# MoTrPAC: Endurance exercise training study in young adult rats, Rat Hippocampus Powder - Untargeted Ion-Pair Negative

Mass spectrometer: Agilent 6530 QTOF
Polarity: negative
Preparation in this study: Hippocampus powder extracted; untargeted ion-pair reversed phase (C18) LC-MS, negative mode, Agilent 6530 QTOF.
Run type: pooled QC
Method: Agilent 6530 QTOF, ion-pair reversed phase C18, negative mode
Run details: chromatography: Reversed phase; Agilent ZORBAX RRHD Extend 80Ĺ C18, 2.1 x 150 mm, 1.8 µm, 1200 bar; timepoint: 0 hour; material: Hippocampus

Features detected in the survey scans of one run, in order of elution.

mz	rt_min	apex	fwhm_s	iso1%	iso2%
942.068	13.62	7.2e2	17	-	-
978.092	13.62	6.1e2	8	-	-
817.050	13.64	1.7e3	44	-	-
725.037	13.64	1.5e3	18	64	-
824.063	13.64	1.3e3	16	-	-
884.065	13.64	1.3e3	11	-	-
905.053	13.64	1.3e3	9	64	-
889.073	13.64	1.1e3	10	-	-
840.049	13.64	1.0e3	34	-	-
945.066	13.64	1.0e3	21	64	-
706.057	13.64	9.2e2	10	-	-
950.071	13.64	9.0e2	23	-	-
890.055	13.64	8.0e2	20	-	-
631.037	13.64	7.4e2	6	-	-
993.059	13.64	6.6e2	7	-	-
773.050	13.65	2.0e3	15	-	-
723.033	13.65	1.7e3	17	-	-
707.040	13.65	1.6e3	32	-	-
769.050	13.65	1.6e3	44	-	-
715.029	13.65	1.5e3	11	-	-
679.030	13.65	1.4e3	10	-	-
875.061	13.65	1.3e3	14	-	-
877.065	13.65	1.2e3	8	89	99
820.062	13.65	1.2e3	15	-	-
792.056	13.65	1.0e3	13	-	-
830.037	13.65	8.4e2	9	-	-
664.353	13.65	8.1e2	5	-	-
896.065	13.65	7.9e2	6	-	-
869.065	13.67	2.0e3	20	-	-
747.049	13.67	2.0e3	10	-	-
805.048	13.67	1.9e3	38	-	-
811.047	13.67	1.9e3	36	-	-
883.062	13.67	1.4e3	21	-	-
835.051	13.67	1.3e3	12	-	-
802.037	13.67	1.1e3	8	-	-
860.067	13.67	1.1e3	24	-	-
931.072	13.67	1.1e3	9	-	-
894.067	13.67	9.9e2	18	-	-
922.073	13.67	7.6e2	22	-	-
959.087	13.67	6.7e2	7	-	-
